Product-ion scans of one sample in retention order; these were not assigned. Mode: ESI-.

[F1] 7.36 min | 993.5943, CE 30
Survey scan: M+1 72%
m/z:
112.9853, 186.1226, 192.0148, 206.1523, 249.7299, 323.2250, 349.2357, 395.2443, 692.9783, 892.0515
Relative intensity:
11, 12, 11, 11, 13, 11, 12, 100, 12, 13

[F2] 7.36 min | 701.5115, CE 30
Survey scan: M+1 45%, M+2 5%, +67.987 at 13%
m/z:
86.0330, 127.0512, 145.0616, 168.0250, 279.2333, 279.2741, 375.3787, 421.2706, 606.3841, 701.5129
Relative intensity:
17, 38, 43, 16, 54, 20, 21, 43, 17, 100

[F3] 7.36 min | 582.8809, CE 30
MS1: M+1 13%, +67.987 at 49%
m/z:
86.0508, 121.1036, 174.9561, 242.9436, 304.0473, 354.3643, 357.0476, 409.1985, 453.2560
Relative intensity:
5, 6, 100, 55, 5, 5, 5, 5, 6

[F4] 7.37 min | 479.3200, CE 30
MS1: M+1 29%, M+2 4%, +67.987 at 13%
m/z:
96.9600, 479.3202
Relative intensity:
13, 100

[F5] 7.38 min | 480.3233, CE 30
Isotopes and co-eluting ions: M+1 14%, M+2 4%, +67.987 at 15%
m/z:
83.0813, 96.9600, 144.9138, 148.8678, 362.8871, 413.4193, 448.7340, 480.3235
Relative intensity:
1, 13, 1, 1, 1, 1, 1, 100

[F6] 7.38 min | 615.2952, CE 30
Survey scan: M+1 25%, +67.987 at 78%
m/z:
77.9045, 170.0034, 171.1050, 177.0864, 388.8911, 411.2085, 479.3203, 547.3064, 591.4549
Relative intensity:
2, 2, 3, 3, 2, 2, 100, 6, 3

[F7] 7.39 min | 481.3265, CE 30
m/z:
96.9597, 98.9557, 148.8170, 148.8228, 148.8283, 148.8356, 148.8412, 148.8470, 409.3109, 481.3215
Relative intensity:
4, 9, 5, 6, 8, 11, 6, 5, 13, 100

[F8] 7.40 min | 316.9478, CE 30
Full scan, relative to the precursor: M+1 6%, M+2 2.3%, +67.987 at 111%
m/z:
112.9854
Relative intensity:
100

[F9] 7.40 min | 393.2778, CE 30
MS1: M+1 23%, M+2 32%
m/z:
87.1097, 107.0773, 145.9456, 150.1902, 309.9755
Relative intensity:
89, 100, 83, 83, 91

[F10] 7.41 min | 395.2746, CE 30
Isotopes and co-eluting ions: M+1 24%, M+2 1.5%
m/z:
106.9972, 123.9271, 130.0873, 146.9381, 174.9561, 190.9281, 220.2237, 244.2619, 256.8734
Relative intensity:
27, 24, 34, 100, 38, 62, 22, 25, 26

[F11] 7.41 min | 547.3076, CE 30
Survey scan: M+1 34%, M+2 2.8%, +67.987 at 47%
m/z:
96.9598, 427.4789, 479.2802, 479.3203, 479.3610
Relative intensity:
3, 2, 3, 100, 2

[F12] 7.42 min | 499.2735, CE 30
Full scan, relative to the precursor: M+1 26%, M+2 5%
m/z:
158.9782, 226.9653, 283.2643, 330.6663, 341.0076, 392.1030, 447.8867, 499.2731
Relative intensity:
18, 10, 65, 8, 7, 8, 9, 100

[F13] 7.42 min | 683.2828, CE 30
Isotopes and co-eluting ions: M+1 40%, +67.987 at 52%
m/z:
216.2745, 240.8728, 453.2726, 474.2155, 479.3203, 507.1031, 546.2637, 547.3079, 602.7253, 679.7505
Relative intensity:
3, 4, 4, 5, 100, 4, 3, 5, 3, 4

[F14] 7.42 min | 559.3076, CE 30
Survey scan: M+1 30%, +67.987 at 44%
m/z:
96.9596, 104.9898, 174.7888, 241.0328, 268.7390, 286.9381, 288.1102, 333.0066, 364.4139, 491.3202
Relative intensity:
3, 3, 3, 3, 3, 5, 3, 3, 3, 100

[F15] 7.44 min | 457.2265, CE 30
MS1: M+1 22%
m/z:
79.0810, 99.9253, 100.9335, 131.9706, 235.7757
Relative intensity:
9, 11, 100, 12, 11

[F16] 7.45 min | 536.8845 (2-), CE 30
m/z:
87.5762, 112.9856, 173.4825, 173.4917, 180.9727, 248.9608, 254.1235, 522.6332, 605.2149, 650.5901
Relative intensity:
9, 100, 13, 27, 40, 49, 9, 9, 8, 9

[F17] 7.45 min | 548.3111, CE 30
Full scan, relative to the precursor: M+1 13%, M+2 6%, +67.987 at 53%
m/z:
122.8676, 124.1227, 185.0319, 245.7855, 427.0646, 479.3156, 480.3236
Relative intensity:
4, 4, 5, 5, 5, 6, 100

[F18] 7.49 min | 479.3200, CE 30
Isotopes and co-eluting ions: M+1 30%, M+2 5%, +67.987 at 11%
m/z:
96.9600, 479.3203
Relative intensity:
12, 100

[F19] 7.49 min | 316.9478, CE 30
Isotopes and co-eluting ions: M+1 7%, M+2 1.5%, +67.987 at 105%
m/z:
112.9855
Relative intensity:
100

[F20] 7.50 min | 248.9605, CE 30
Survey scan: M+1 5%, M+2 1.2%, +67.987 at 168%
m/z:
112.9855, 153.0853, 199.1395
Relative intensity:
100, 2, 2

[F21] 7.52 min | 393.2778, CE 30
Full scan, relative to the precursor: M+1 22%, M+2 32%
m/z:
88.1139, 97.9503, 115.8918, 128.9233, 144.0369, 173.0816, 184.1895, 218.7628
Relative intensity:
85, 87, 94, 93, 94, 100, 89, 93

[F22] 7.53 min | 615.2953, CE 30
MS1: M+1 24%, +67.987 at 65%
m/z:
80.0570, 144.1252, 210.8537, 231.0665, 243.0859, 264.1373, 342.0352, 479.3203, 547.3088
Relative intensity:
4, 3, 3, 4, 3, 3, 3, 100, 7

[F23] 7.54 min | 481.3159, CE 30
m/z:
96.9603, 98.9559, 130.8656, 137.1552, 310.0917, 335.2283, 371.7347, 406.3948, 409.3130, 481.3228
Relative intensity:
4, 8, 4, 3, 4, 3, 4, 3, 11, 100

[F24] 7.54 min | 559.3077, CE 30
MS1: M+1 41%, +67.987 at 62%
m/z:
87.9325, 207.8969, 218.9495, 286.9373, 337.2975, 406.3687, 491.3203
Relative intensity:
6, 7, 7, 9, 7, 7, 100

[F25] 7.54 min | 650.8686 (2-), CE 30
m/z:
173.4828, 173.4924, 174.9560, 242.9435, 271.0689, 310.9309, 632.3513, 754.3704, 765.1312, 955.4186
Relative intensity:
27, 28, 47, 100, 9, 34, 9, 10, 10, 10

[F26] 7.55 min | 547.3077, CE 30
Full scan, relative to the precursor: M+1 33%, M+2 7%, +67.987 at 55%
m/z:
479.2804, 479.3203, 479.3611
Relative intensity:
2, 100, 3

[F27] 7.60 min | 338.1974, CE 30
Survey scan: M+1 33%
m/z:
78.0009, 86.9341, 148.8353, 221.1548, 235.1212, 277.1966
Relative intensity:
17, 17, 100, 68, 67, 25

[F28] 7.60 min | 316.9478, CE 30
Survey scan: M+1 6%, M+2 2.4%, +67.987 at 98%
m/z:
112.9855
Relative intensity:
100

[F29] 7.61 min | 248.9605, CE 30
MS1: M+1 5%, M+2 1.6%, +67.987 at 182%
m/z:
85.7116, 90.4874, 98.5780, 112.9855, 128.8035, 173.4866, 180.0464, 238.9931
Relative intensity:
2, 2, 3, 100, 3, 7, 3, 3

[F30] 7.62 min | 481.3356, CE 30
m/z:
96.9599, 98.9558, 106.9263, 113.0130, 131.1750, 381.8633, 397.2098, 406.9732, 409.3122, 481.3354
Relative intensity:
9, 4, 3, 3, 3, 4, 3, 3, 10, 100

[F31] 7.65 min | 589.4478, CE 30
m/z:
112.9855, 171.1024, 180.9733, 248.9607, 277.2172, 279.2334, 293.2131, 309.2061, 311.2229, 589.4474
Relative intensity:
100, 4, 27, 29, 5, 9, 4, 5, 9, 8

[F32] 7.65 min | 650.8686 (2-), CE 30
m/z:
135.5125, 173.4861, 174.9561, 242.9437, 310.9314, 527.6083, 575.1158, 590.9796, 1176.5726, 1229.1707
Relative intensity:
12, 84, 62, 100, 39, 12, 13, 14, 13, 13

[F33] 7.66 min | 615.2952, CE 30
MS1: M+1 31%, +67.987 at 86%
m/z:
128.0588, 174.9572, 242.7404, 364.7941, 378.4321, 405.8238, 479.3204, 547.3092
Relative intensity:
7, 6, 7, 7, 6, 7, 100, 9

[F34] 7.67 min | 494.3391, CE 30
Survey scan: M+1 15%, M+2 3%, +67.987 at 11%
m/z:
96.9600, 494.3393
Relative intensity:
12, 100

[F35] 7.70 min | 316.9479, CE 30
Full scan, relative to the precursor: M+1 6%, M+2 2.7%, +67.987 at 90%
m/z:
112.9855
Relative intensity:
100

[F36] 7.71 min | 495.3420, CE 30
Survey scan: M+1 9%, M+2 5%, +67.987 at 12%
m/z:
96.9600, 98.9559, 98.9638, 495.3379
Relative intensity:
7, 7, 1, 100

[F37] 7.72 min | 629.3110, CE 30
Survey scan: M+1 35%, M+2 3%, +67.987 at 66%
m/z:
173.4876, 493.3360, 561.3231
Relative intensity:
4, 100, 5

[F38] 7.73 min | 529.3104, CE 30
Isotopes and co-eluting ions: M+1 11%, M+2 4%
m/z:
79.9571, 81.9528, 311.2957, 312.2992, 313.3022, 447.3470, 529.3072
Relative intensity:
2, 1, 30, 9, 12, 1, 100

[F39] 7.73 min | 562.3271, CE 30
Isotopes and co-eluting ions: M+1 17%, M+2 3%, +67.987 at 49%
m/z:
96.9601, 493.3352, 494.3393
Relative intensity:
3, 4, 100

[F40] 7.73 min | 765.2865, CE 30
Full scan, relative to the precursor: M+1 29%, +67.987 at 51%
m/z:
112.9854, 493.3359, 561.3233
Relative intensity:
3, 100, 17

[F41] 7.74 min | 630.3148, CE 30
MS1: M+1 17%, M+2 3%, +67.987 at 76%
m/z:
493.3374, 494.3393, 562.3272
Relative intensity:
7, 100, 6

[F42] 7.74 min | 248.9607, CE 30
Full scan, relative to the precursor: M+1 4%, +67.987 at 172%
m/z:
103.0861, 112.9855, 178.1022
Relative intensity:
4, 100, 4

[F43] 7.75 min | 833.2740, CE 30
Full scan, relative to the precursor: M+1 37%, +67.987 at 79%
m/z:
93.8826, 112.9851, 239.2177, 409.2523, 420.3552, 482.0229, 493.3359, 561.3231, 771.8618
Relative intensity:
2, 4, 2, 2, 2, 2, 100, 30, 2

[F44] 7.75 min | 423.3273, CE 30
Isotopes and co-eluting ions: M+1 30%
m/z:
205.1598, 423.3270
Relative intensity:
27, 100

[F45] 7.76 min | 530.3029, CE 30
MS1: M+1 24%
m/z:
81.9529, 166.8068, 171.1610, 311.2957, 312.2990, 313.3010, 314.3059, 490.9313, 503.4741, 530.3075
Relative intensity:
2, 2, 2, 12, 27, 7, 3, 2, 2, 100

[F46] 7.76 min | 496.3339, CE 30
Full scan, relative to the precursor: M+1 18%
m/z:
96.9596, 98.9558, 98.9639, 128.8584, 215.0059, 245.2788, 337.7758, 447.7937, 459.7117, 496.3376
Relative intensity:
3, 7, 1, 1, 1, 1, 1, 1, 1, 100

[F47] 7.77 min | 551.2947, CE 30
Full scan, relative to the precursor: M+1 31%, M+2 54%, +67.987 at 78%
m/z:
96.9596, 234.8328, 278.1805, 493.2942, 493.3361, 551.2957
Relative intensity:
6, 2, 2, 4, 100, 18

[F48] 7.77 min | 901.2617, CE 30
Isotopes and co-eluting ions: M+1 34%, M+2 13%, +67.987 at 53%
m/z:
112.9854, 235.2072, 328.8855, 409.2146, 444.0119, 448.7898, 479.7892, 493.3363, 493.3743, 561.3236
Relative intensity:
10, 5, 5, 6, 6, 5, 6, 100, 8, 67

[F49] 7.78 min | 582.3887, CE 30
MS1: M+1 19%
m/z:
103.9621, 151.8396, 267.8951, 284.0689, 285.0728, 313.1082, 314.1118, 409.4837, 446.2686, 582.3889
Relative intensity:
6, 5, 6, 52, 39, 100, 78, 7, 6, 85

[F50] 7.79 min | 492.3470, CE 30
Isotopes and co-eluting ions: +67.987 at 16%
m/z:
78.9589, 96.9601, 140.0119, 196.0382, 248.1976, 254.7317, 295.3015, 420.3431, 431.2950, 492.3515
Relative intensity:
9, 5, 15, 47, 4, 5, 14, 4, 10, 100

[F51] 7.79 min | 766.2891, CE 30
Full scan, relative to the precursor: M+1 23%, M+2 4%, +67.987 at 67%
m/z:
139.0357, 167.1899, 344.7851, 406.7270, 493.3362, 494.3390, 551.8872, 562.3269, 578.2031, 605.7021
Relative intensity:
3, 3, 3, 4, 15, 100, 4, 18, 4, 4

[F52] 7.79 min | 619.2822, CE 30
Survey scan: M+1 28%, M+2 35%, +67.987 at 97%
m/z:
83.0248, 210.0324, 216.9452, 217.1976, 346.0946, 407.0174, 413.1000, 470.4128, 493.3356, 551.2950
Relative intensity:
4, 4, 5, 4, 5, 5, 4, 5, 100, 67

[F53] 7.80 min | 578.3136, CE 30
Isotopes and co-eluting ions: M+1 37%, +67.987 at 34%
m/z:
79.9083, 85.8708, 96.9601, 111.9360, 184.8649, 225.0850, 283.7599, 493.3363, 494.3391, 578.3150
Relative intensity:
5, 4, 6, 4, 5, 4, 5, 100, 17, 18

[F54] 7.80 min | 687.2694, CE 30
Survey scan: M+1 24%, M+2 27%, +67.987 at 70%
m/z:
98.0286, 112.1006, 165.8942, 180.7988, 181.9824, 247.1389, 392.8331, 493.3357, 551.2957
Relative intensity:
4, 4, 4, 4, 4, 4, 4, 100, 32

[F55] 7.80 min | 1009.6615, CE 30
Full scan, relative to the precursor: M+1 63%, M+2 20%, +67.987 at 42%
m/z:
109.8666, 266.7346, 493.3363, 804.4464, 929.3613, 1009.6616
Relative intensity:
8, 9, 100, 12, 13, 33

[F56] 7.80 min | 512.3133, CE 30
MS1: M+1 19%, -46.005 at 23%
m/z:
81.0874, 85.9227, 160.1699, 223.7981, 311.2953, 312.2990, 363.7577, 407.2456, 512.3133
Relative intensity:
3, 3, 3, 3, 5, 8, 3, 4, 100

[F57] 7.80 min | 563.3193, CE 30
m/z:
96.9598, 98.9558, 104.9915, 191.1488, 254.1465, 280.9783, 410.1133, 493.3354, 494.3382, 495.3374
Relative intensity:
3, 3, 2, 2, 2, 2, 3, 5, 5, 100

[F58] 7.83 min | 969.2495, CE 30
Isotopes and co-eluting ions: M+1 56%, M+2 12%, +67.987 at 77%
m/z:
112.9854, 193.9344, 316.1675, 406.0271, 406.0607, 457.7773, 476.1197, 493.3362, 561.3253, 756.1207
Relative intensity:
14, 9, 10, 13, 13, 10, 12, 100, 83, 11

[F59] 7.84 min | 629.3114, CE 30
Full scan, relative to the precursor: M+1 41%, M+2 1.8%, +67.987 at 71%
m/z:
96.9601, 493.3359, 561.3232
Relative intensity:
2, 100, 5

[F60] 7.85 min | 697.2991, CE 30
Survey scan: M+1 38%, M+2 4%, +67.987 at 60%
m/z:
493.3360, 561.3225
Relative intensity:
100, 6

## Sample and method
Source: Helicoverpa armigera
Mass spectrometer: Thermo Fusion Tribrid Orbitrap
Time: mid response (12-24 h)
Treatment: artificial diet (control)
Material: whole larvae
Medium: artificial diet
Method: negative mode
Sample: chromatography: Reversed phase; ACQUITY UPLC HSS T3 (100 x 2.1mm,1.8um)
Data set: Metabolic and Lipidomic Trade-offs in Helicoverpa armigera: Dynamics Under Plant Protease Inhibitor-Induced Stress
